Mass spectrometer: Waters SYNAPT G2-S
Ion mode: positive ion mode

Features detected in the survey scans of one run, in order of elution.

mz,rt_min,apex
479.850,13.20,8.3e2
315.178,13.20,8.0e2
259.915,13.20,7.1e2
463.876,13.20,7.0e2
207.124,13.20,4.6e2
505.167,13.20,4.5e2
174.102,13.20,4.3e2
122.097,13.26,1.8e3
426.821,13.26,1.3e3
377.120,13.26,1.3e3
139.915,13.26,1.3e3
164.128,13.26,1.1e3
110.072,13.26,1.1e3
290.074,13.26,1.1e3
301.164,13.26,7.5e2
178.123,13.26,7.1e2
292.073,13.26,6.3e2
604.779,13.26,6.0e2
810.740,13.26,5.9e2
412.846,13.26,5.9e2
343.874,13.26,5.8e2
291.863,13.26,5.4e2
123.941,13.26,5.2e2
192.910,13.26,2.9e2
817.665,13.26,2.8e2
166.098,13.32,1.4e3
206.887,13.32,1.1e3
289.126,13.32,8.0e2
386.843,13.32,7.7e2
187.144,13.32,6.6e2
141.102,13.32,3.2e2
189.114,13.40,2.2e3
100.113,13.40,1.6e3
120.081,13.40,1.5e3
125.071,13.40,1.3e3
121.040,13.40,1.1e3
336.191,13.40,6.4e2
125.965,13.46,1.9e3
243.897,13.46,1.7e3
133.064,13.46,1.5e3
112.967,13.46,1.4e3
215.903,13.46,1.2e3
130.958,13.46,9.0e2
138.964,13.46,9.0e2
242.889,13.46,8.9e2
241.884,13.54,2.0e3
225.912,13.54,1.5e3
213.889,13.54,1.4e3
139.964,13.60,8.5e2
230.867,13.60,4.8e2
347.818,13.60,3.1e2
111.969,13.67,1.4e3
115.980,13.67,7.4e2
149.954,13.67,5.5e2
127.979,13.67,5.4e2
160.963,13.67,3.8e2
252.875,13.67,3.6e2
347.812,13.67,3.6e2
229.860,13.67,3.2e2
201.887,13.73,1.9e3
279.864,13.73,1.5e3
258.885,13.73,9.5e2
217.859,13.73,9.1e2
136.463,13.73,7.9e2
156.963,13.73,7.8e2
186.956,13.73,6.3e2
187.405,13.73,3.3e2
297.874,13.73,2.9e2
309.854,13.73,2.3e2
145.930,13.79,1.7e3
247.892,13.79,1.7e3
101.940,13.79,1.6e3
135.993,13.79,1.3e3
411.755,13.79,1.1e3
234.862,13.79,1.1e3
392.815,13.79,9.5e2
172.862,13.79,9.2e2
246.862,13.79,9.0e2
276.885,13.79,8.4e2
149.958,13.79,7.9e2
100.932,13.79,7.2e2
114.963,13.79,6.4e2
293.854,13.79,5.7e2
240.391,13.79,5.6e2
260.862,13.79,5.4e2
226.395,13.79,4.8e2
348.886,13.79,4.7e2
290.858,13.79,4.6e2
127.457,13.79,4.4e2
174.878,13.79,4.3e2
115.940,13.79,3.8e2
323.830,13.79,2.6e2
173.870,13.79,2.6e2
183.958,13.79,2.5e2
254.872,13.79,2.4e2
390.820,13.79,1.9e2
275.888,13.87,1.9e3
303.883,13.87,1.6e3
219.898,13.87,1.0e3
149.907,13.87,8.8e2
222.958,13.87,8.0e2
177.902,13.87,6.8e2
133.912,13.87,6.7e2
196.410,13.87,6.6e2
131.962,13.87,4.6e2
295.835,13.87,4.5e2
219.927,13.87,4.5e2
185.927,13.87,4.2e2
233.878,13.87,3.7e2
210.409,13.87,3.5e2
168.917,13.87,3.4e2
171.420,13.87,3.2e2
122.969,13.87,3.0e2
252.829,13.87,2.0e2
131.951,13.92,2.4e3
196.912,13.92,1.6e3
124.956,13.92,1.5e3
218.868,13.92,1.1e3
453.785,13.92,8.2e2
166.934,13.92,3.9e2
124.977,13.92,3.8e2
220.925,13.92,3.1e2
445.804,13.92,3.0e2
199.944,13.92,1.8e2
232.985,13.92,1.6e2
367.827,14.00,7.2e2
308.861,14.00,5.6e2
219.933,14.00,5.3e2
238.936,14.00,4.0e2
322.889,14.00,4.0e2
193.951,14.00,3.3e2
171.152,14.00,3.2e2
131.967,14.00,3.2e2
183.921,14.00,2.8e2
261.910,14.00,2.4e2
489.734,14.00,2.0e2
195.928,14.00,1.6e2
197.904,14.06,5.8e2
216.933,14.06,5.1e2
169.934,14.06,4.1e2
127.972,14.06,3.4e2
128.951,14.06,3.1e2
205.914,14.06,3.1e2
409.759,14.06,2.8e2
313.878,14.06,2.7e2
189.947,14.06,1.8e2
173.961,14.06,1.5e2
227.884,14.14,8.9e2
201.956,14.14,8.8e2
193.930,14.14,5.4e2
153.912,14.14,5.3e2
152.922,14.14,4.8e2
116.928,14.14,3.7e2
228.887,14.14,3.5e2
206.948,14.14,2.9e2
274.887,14.14,2.3e2
211.931,14.14,1.9e2
114.956,14.14,1.5e2
301.891,14.14,1.3e2
169.906,14.19,4.7e2
138.985,14.19,3.1e2
194.938,14.19,2.6e2
264.933,14.19,2.6e2
407.821,14.19,2.2e2
265.864,14.19,1.4e2
222.959,14.25,5.8e2
309.180,14.25,2.0e2
263.904,14.33,4.5e2
269.919,14.33,3.3e2
156.967,14.33,2.9e2
252.898,14.33,2.7e2
177.959,14.33,2.7e2
429.240,14.33,1.7e2
191.929,14.38,3.1e2
140.963,14.38,2.7e2
226.964,14.38,1.4e2
287.919,14.46,6.9e2
296.906,14.46,4.3e2
210.935,14.52,3.5e2
302.078,14.52,1.4e2
325.869,14.60,3.2e2
159.118,14.60,8.7e1
